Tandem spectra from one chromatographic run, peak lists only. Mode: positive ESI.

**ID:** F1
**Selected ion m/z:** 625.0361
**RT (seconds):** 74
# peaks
> 393.9718 ... 3
> 455.9883 ... 2
> 475.9939 ... 3
> 477.9900 ... 5
> 540.0071 ... 12
> 541.0091 ... 2
> 558.0170 ... 4
> 622.0286 ... 100
> 623.0320 ... 21
//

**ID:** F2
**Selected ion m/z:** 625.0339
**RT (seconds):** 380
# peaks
> 393.9723 ... 2
> 475.9950 ... 2
> 477.9901 ... 4
> 540.0060 ... 12
> 558.0166 ... 3
> 622.0291 ... 100
> 623.0322 ... 20
//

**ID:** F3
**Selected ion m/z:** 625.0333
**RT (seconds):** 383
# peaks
> 393.9718 ... 3
> 475.9961 ... 3
> 477.9903 ... 4
> 540.0077 ... 12
> 558.0164 ... 4
> 622.0293 ... 100
> 623.0326 ... 22
//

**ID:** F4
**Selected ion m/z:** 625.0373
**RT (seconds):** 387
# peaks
> 393.9708 ... 3
> 455.9888 ... 2
> 475.9956 ... 2
> 477.9919 ... 4
> 540.0073 ... 13
> 558.0177 ... 4
> 622.0297 ... 100
> 623.0324 ... 21
//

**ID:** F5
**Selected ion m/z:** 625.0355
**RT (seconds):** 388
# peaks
> 393.9714 ... 3
> 455.9877 ... 3
> 475.9941 ... 3
> 477.9898 ... 5
> 540.0070 ... 12
> 558.0166 ... 4
> 622.0286 ... 100
> 623.0317 ... 20
//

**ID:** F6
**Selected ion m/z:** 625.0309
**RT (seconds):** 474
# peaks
> 393.9713 ... 3
> 455.9862 ... 2
> 475.9933 ... 3
> 477.9896 ... 5
> 540.0065 ... 12
> 558.0156 ... 4
> 622.0290 ... 100
> 623.0309 ... 19
//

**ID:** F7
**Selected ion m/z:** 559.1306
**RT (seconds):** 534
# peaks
> 80.9456 ... 4
> 223.0609 ... 6
> 224.0623 ... 6
> 301.0699 ... 7
> 357.0741 ... 8
> 358.0644 ... 9
> 559.1313 ... 100
//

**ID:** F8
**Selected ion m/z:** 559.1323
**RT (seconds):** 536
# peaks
> 223.0623 ... 6
> 224.0646 ... 5
> 225.0512 ... 5
> 226.0456 ... 3
> 227.0404 ... 3
> 287.0103 ... 3
> 299.0635 ... 4
> 300.0623 ... 5
> 301.0598 ... 6
> 355.0726 ... 4
> 356.0726 ... 3
> 357.0686 ... 9
> 358.0746 ... 4
> 559.1307 ... 100
//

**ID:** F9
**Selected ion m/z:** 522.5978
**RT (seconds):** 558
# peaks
> 522.5989 ... 100
//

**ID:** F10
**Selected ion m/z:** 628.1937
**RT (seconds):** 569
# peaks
> 223.0641 ... 56
> 224.0652 ... 13
> 225.0455 ... 21
> 281.0512 ... 12
> 285.0099 ... 27
> 299.0632 ... 41
> 300.0632 ... 9
> 355.0704 ... 100
> 356.0717 ... 33
> 357.0687 ... 18
> 359.0304 ... 24
> 371.1002 ... 16
> 372.1022 ... 11
> 429.0855 ... 11
//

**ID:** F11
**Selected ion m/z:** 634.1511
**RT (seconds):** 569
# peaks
> 223.0640 ... 4
> 224.0651 ... 6
> 225.0616 ... 5
> 227.0432 ... 2
> 283.0497 ... 3
> 300.0643 ... 3
> 301.0591 ... 3
> 356.0714 ... 7
> 357.0656 ... 10
> 358.0683 ... 10
> 359.0261 ... 3
> 372.1001 ... 2
> 373.0983 ... 5
> 634.1494 ... 100
//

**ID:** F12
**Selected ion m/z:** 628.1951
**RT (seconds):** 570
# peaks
> 223.0642 ... 46
> 224.0637 ... 9
> 225.0449 ... 23
> 267.0010 ... 12
> 281.0517 ... 16
> 285.0110 ... 40
> 286.0099 ... 10
> 299.0630 ... 50
> 355.0713 ... 100
> 356.0701 ... 38
> 357.0672 ... 21
> 359.0293 ... 27
> 371.1019 ... 19
> 429.0893 ... 10
//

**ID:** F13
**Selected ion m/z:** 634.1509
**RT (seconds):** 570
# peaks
> 223.0678 ... 6
> 224.0655 ... 3
> 227.0438 ... 3
> 268.9955 ... 3
> 287.0074 ... 4
> 299.0564 ... 4
> 302.0550 ... 5
> 356.0684 ... 5
> 357.0695 ... 14
> 358.0708 ... 7
> 359.0645 ... 5
> 373.1021 ... 4
> 432.0859 ... 4
> 634.1519 ... 100
//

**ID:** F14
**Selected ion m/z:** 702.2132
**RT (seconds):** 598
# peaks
> 167.0560 ... 14
> 223.0646 ... 40
> 225.0442 ... 16
> 285.0097 ... 29
> 297.0843 ... 13
> 299.0631 ... 46
> 300.0617 ... 13
> 341.0181 ... 13
> 355.0714 ... 100
> 356.0714 ... 32
> 357.0657 ... 18
> 359.0281 ... 40
> 371.1020 ... 30
> 429.0903 ... 26
//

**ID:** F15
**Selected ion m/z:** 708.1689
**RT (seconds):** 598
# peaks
> 223.0618 ... 5
> 224.0663 ... 3
> 225.0509 ... 3
> 285.0132 ... 3
> 299.0706 ... 3
> 300.0619 ... 4
> 301.0620 ... 5
> 355.0708 ... 5
> 356.0713 ... 7
> 357.0680 ... 8
> 358.0676 ... 7
> 359.0290 ... 3
> 361.0294 ... 4
> 708.1694 ... 100
//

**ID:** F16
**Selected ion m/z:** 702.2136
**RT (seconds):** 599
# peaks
> 223.0640 ... 44
> 225.0443 ... 15
> 281.0535 ... 14
> 285.0112 ... 30
> 299.0627 ... 52
> 300.0618 ... 11
> 341.0183 ... 15
> 355.0704 ... 100
> 356.0723 ... 32
> 357.0698 ... 20
> 359.0293 ... 41
> 360.0290 ... 13
> 371.1012 ... 27
> 429.0896 ... 18
//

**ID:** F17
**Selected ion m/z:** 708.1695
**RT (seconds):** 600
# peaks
> 223.0645 ... 4
> 225.0579 ... 4
> 281.0535 ... 3
> 299.0644 ... 5
> 301.0628 ... 5
> 302.0616 ... 3
> 355.0710 ... 4
> 356.0687 ... 5
> 357.0681 ... 12
> 358.0700 ... 6
> 360.0314 ... 4
> 361.0250 ... 3
> 362.0298 ... 3
> 708.1669 ... 100
//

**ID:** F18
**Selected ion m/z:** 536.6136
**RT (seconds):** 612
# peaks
> 80.9483 ... 7
> 179.0029 ... 6
> 193.0862 ... 6
> 281.3014 ... 9
> 282.2751 ... 14
> 283.2860 ... 5
> 355.0714 ... 7
> 536.6137 ... 100
//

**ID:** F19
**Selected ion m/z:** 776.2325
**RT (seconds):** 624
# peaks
> 223.0645 ... 35
> 281.0505 ... 13
> 285.0108 ... 27
> 297.0835 ... 13
> 299.0613 ... 44
> 300.0640 ... 16
> 355.0704 ... 100
> 356.0718 ... 37
> 357.0679 ... 23
> 359.0277 ... 41
> 371.1013 ... 36
> 372.1021 ... 15
> 373.0945 ... 15
> 429.0876 ... 28
//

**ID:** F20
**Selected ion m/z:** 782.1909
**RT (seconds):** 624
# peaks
> 223.0654 ... 6
> 224.0642 ... 7
> 225.0621 ... 5
> 299.0644 ... 11
> 300.0656 ... 5
> 301.0617 ... 7
> 355.0690 ... 12
> 356.0704 ... 15
> 357.0687 ... 22
> 358.0673 ... 10
> 359.0672 ... 7
> 361.0261 ... 7
> 373.0974 ... 6
> 782.1884 ... 100
//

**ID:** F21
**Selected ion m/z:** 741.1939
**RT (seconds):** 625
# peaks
> 149.0458 ... 21
> 167.0554 ... 24
> 225.0441 ... 12
> 239.0941 ... 28
> 281.0518 ... 25
> 299.0621 ... 100
> 300.0647 ... 19
> 344.9764 ... 19
> 355.0686 ... 17
> 359.0303 ... 41
> 360.0289 ... 17
> 361.0276 ... 18
> 415.0394 ... 15
> 429.0889 ... 15
//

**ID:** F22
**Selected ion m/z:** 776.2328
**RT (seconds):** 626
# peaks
> 223.0646 ... 34
> 281.0516 ... 14
> 285.0098 ... 19
> 297.0826 ... 11
> 299.0629 ... 42
> 300.0642 ... 11
> 341.0197 ... 11
> 355.0705 ... 100
> 356.0706 ... 32
> 357.0688 ... 22
> 359.0287 ... 36
> 371.1026 ... 31
> 372.1034 ... 13
> 429.0896 ... 25
//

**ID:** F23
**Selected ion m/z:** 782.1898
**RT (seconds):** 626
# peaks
> 223.0653 ... 6
> 225.0607 ... 6
> 299.0651 ... 7
> 300.0638 ... 9
> 301.0588 ... 15
> 355.0700 ... 15
> 356.0711 ... 16
> 357.0696 ... 25
> 358.0691 ... 10
> 359.0277 ... 8
> 360.0287 ... 7
> 361.0297 ... 7
> 373.1000 ... 10
> 782.1867 ... 100
//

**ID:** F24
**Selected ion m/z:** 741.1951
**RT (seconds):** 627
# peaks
> 149.0452 ... 23
> 167.0569 ... 29
> 221.0853 ... 15
> 225.0440 ... 21
> 239.0959 ... 42
> 281.0523 ... 37
> 299.0613 ... 100
> 300.0634 ... 40
> 341.0192 ... 29
> 355.0719 ... 25
> 359.0284 ... 61
> 360.0289 ... 19
> 415.0372 ... 32
> 429.0849 ... 21
//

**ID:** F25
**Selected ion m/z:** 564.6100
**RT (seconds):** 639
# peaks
> 80.9432 ... 4
> 109.1023 ... 5
> 123.0386 ... 8
> 223.0950 ... 8
> 284.3004 ... 4
> 310.3109 ... 12
> 311.3156 ... 6
> 312.3322 ... 5
> 313.1240 ... 5
> 561.3384 ... 4
> 564.6113 ... 100
//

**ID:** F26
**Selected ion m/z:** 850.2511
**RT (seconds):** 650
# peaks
> 223.0638 ... 24
> 281.0517 ... 11
> 285.0106 ... 17
> 299.0635 ... 31
> 355.0708 ... 100
> 356.0706 ... 35
> 357.0696 ... 20
> 359.0294 ... 30
> 371.1013 ... 37
> 372.1026 ... 13
> 373.0963 ... 11
> 429.0895 ... 23
> 430.0904 ... 10
> 445.1212 ... 11
//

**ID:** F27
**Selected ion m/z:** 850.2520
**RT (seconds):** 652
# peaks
> 223.0644 ... 21
> 281.0519 ... 11
> 285.0100 ... 16
> 299.0624 ... 34
> 341.0181 ... 10
> 355.0711 ... 100
> 356.0720 ... 33
> 357.0687 ... 20
> 359.0297 ... 32
> 360.0302 ... 11
> 371.1019 ... 37
> 372.1028 ... 12
> 429.0898 ... 22
> 445.1211 ... 11
//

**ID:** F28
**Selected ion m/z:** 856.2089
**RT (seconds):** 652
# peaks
> 223.0646 ... 34
> 285.0116 ... 30
> 299.0639 ... 39
> 300.0649 ... 31
> 301.0597 ... 29
> 355.0704 ... 80
> 356.0715 ... 80
> 357.0694 ... 100
> 358.0695 ... 38
> 360.0307 ... 27
> 361.0289 ... 33
> 371.1006 ... 29
> 373.0996 ... 35
> 856.2070 ... 88
//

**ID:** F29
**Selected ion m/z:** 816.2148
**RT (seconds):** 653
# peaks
> 147.0693 ... 19
> 149.0439 ... 20
> 167.0551 ... 27
> 225.0424 ... 23
> 239.0959 ... 44
> 281.0511 ... 23
> 285.0118 ... 20
> 299.0616 ... 63
> 300.0617 ... 20
> 341.0179 ... 16
> 355.0697 ... 100
> 356.0738 ... 34
> 359.0304 ... 30
> 429.0875 ... 16
//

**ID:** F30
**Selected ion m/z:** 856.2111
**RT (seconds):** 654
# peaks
> 223.0650 ... 25
> 299.0643 ... 41
> 355.0697 ... 74
> 356.0710 ... 74
> 357.0695 ... 100
> 358.0695 ... 53
> 361.0304 ... 35
> 362.0296 ... 20
> 371.1035 ... 25
> 372.1016 ... 27
> 373.1009 ... 43
> 431.0893 ... 29
> 447.1197 ... 20
> 856.2059 ... 90
//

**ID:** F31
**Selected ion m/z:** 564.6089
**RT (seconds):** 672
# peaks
> 123.0418 ... 5
> 137.1342 ... 5
> 193.0820 ... 4
> 237.1079 ... 6
> 279.1595 ... 5
> 282.2783 ... 4
> 310.3140 ... 6
> 311.3078 ... 6
> 312.3270 ... 8
> 564.6091 ... 100
//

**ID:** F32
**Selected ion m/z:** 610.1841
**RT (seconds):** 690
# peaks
> 149.0448 ... 21
> 221.0845 ... 21
> 225.0440 ... 8
> 239.0944 ... 40
> 266.9984 ... 9
> 281.0527 ... 15
> 285.0111 ... 29
> 286.0099 ... 10
> 299.0606 ... 38
> 355.0702 ... 100
> 356.0716 ... 27
> 357.0695 ... 18
> 400.9860 ... 10
> 418.9969 ... 11
//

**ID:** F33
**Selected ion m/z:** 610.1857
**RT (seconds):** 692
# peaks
> 73.0461 ... 11
> 149.0427 ... 13
> 167.0558 ... 16
> 221.0824 ... 18
> 239.0951 ... 31
> 281.0503 ... 18
> 285.0092 ... 32
> 287.0122 ... 15
> 299.0616 ... 35
> 300.0643 ... 14
> 355.0685 ... 100
> 356.0688 ... 41
> 357.0660 ... 19
> 415.0378 ... 15
//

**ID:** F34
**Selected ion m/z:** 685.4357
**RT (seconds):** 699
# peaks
> 609.4021 ... 1
> 685.4359 ... 100
//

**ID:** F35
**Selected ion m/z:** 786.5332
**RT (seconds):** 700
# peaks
> 122.0969 ... 16
> 124.0869 ... 100
> 125.0876 ... 4
> 255.1212 ... 3
> 495.2644 ... 18
> 496.2734 ... 8
> 551.3300 ... 35
> 552.3309 ... 11
> 607.3929 ... 35
> 608.3952 ... 15
> 609.4213 ... 3
> 663.4537 ... 28
> 664.4583 ... 11
> 665.4617 ... 3
//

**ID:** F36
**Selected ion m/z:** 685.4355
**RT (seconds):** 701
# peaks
> 685.4355 ... 100
//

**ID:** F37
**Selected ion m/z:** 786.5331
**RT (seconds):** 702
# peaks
> 122.0967 ... 16
> 124.0868 ... 100
> 125.0898 ... 7
> 439.2078 ... 5
> 495.2690 ... 23
> 496.2695 ... 6
> 551.3298 ... 34
> 552.3309 ... 8
> 607.3903 ... 28
> 608.3993 ... 11
> 609.3947 ... 4
> 663.4523 ... 31
> 664.4521 ... 15
> 665.4597 ... 5
//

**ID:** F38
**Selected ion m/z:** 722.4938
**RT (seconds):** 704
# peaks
> 439.2079 ... 2
> 495.2680 ... 12
> 496.2676 ... 3
> 551.3295 ... 16
> 552.3310 ... 4
> 607.3892 ... 12
> 608.4014 ... 6
> 663.4534 ... 7
> 664.4587 ... 3
> 685.4363 ... 100
> 686.4384 ... 20
> 703.4474 ... 2
//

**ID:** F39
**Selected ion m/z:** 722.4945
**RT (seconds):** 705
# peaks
> 495.2659 ... 11
> 496.2738 ... 5
> 551.3289 ... 15
> 552.3334 ... 5
> 607.3882 ... 13
> 608.4022 ... 4
> 663.4528 ... 5
> 664.4615 ... 4
> 685.4358 ... 100
> 686.4384 ... 21
//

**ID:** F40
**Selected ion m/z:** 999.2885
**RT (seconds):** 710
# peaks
> 223.0650 ... 24
> 281.0531 ... 13
> 299.0634 ... 24
> 355.0697 ... 100
> 356.0708 ... 28
> 357.0675 ... 18
> 359.0294 ... 36
> 360.0298 ... 14
> 371.1024 ... 48
> 372.1031 ... 16
> 373.0958 ... 14
> 429.0884 ... 38
> 430.0882 ... 14
> 445.1192 ... 15
//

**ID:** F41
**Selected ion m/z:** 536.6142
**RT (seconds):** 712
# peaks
> 115.9655 ... 6
> 123.0433 ... 6
> 225.0420 ... 5
> 249.1110 ... 10
> 263.1218 ... 5
> 281.2940 ... 11
> 282.2815 ... 90
> 283.2857 ... 16
> 299.3131 ... 6
> 300.3105 ... 6
> 307.1505 ... 6
> 533.3391 ... 5
> 534.3651 ... 5
> 536.6132 ... 100
//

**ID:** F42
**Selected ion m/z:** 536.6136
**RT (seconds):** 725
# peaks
> 176.0746 ... 5
> 181.0848 ... 6
> 191.0648 ... 6
> 204.0587 ... 6
> 205.0862 ... 4
> 209.0802 ... 6
> 237.1143 ... 8
> 282.2806 ... 17
> 307.1591 ... 5
> 324.9910 ... 5
> 534.5042 ... 4
> 536.6123 ... 100
//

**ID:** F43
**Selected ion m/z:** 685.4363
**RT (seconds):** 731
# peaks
> 149.0438 ... 5
> 181.0825 ... 5
> 221.0847 ... 3
> 225.0448 ... 4
> 239.0982 ... 5
> 359.0296 ... 9
> 429.0909 ... 4
> 683.3784 ... 3
> 685.4352 ... 100
//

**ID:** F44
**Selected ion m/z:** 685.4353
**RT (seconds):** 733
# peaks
> 123.0418 ... 4
> 132.9868 ... 3
> 197.0811 ... 3
> 216.9206 ... 7
> 355.0697 ... 6
> 430.0994 ... 3
> 683.6335 ... 6
> 685.4343 ... 100
//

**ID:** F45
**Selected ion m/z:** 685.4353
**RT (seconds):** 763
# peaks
> 161.0208 ... 5
> 181.0814 ... 5
> 243.9406 ... 6
> 343.2223 ... 5
> 683.4384 ... 6
> 685.4300 ... 100
//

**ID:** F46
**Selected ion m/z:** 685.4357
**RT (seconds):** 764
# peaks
> 190.0414 ... 5
> 337.2076 ... 5
> 683.4238 ... 6
> 683.6426 ... 5
> 685.4355 ... 100
//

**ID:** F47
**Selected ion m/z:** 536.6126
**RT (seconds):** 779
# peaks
> 80.9475 ... 5
> 123.0415 ... 5
> 147.0036 ... 4
> 158.9636 ... 5
> 203.0284 ... 5
> 205.0444 ... 5
> 267.1200 ... 4
> 282.2818 ... 7
> 309.1349 ... 4
> 349.1628 ... 6
> 533.3641 ... 4
> 534.3846 ... 4
> 536.6133 ... 100
//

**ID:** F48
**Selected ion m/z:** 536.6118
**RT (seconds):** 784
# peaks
> 80.9459 ... 11
> 82.9415 ... 5
> 120.9871 ... 5
> 132.9872 ... 5
> 158.9674 ... 7
> 184.8884 ... 4
> 184.9868 ... 4
> 205.0430 ... 4
> 206.8925 ... 8
> 282.2830 ... 5
> 283.2883 ... 4
> 351.1815 ... 6
> 534.5168 ... 4
> 536.6112 ... 100
//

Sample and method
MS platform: maXis
Method: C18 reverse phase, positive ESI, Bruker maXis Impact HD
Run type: blank
Study: U19 - HNRC Plasma HIV and Depression - Updated Project - ReDU
Repository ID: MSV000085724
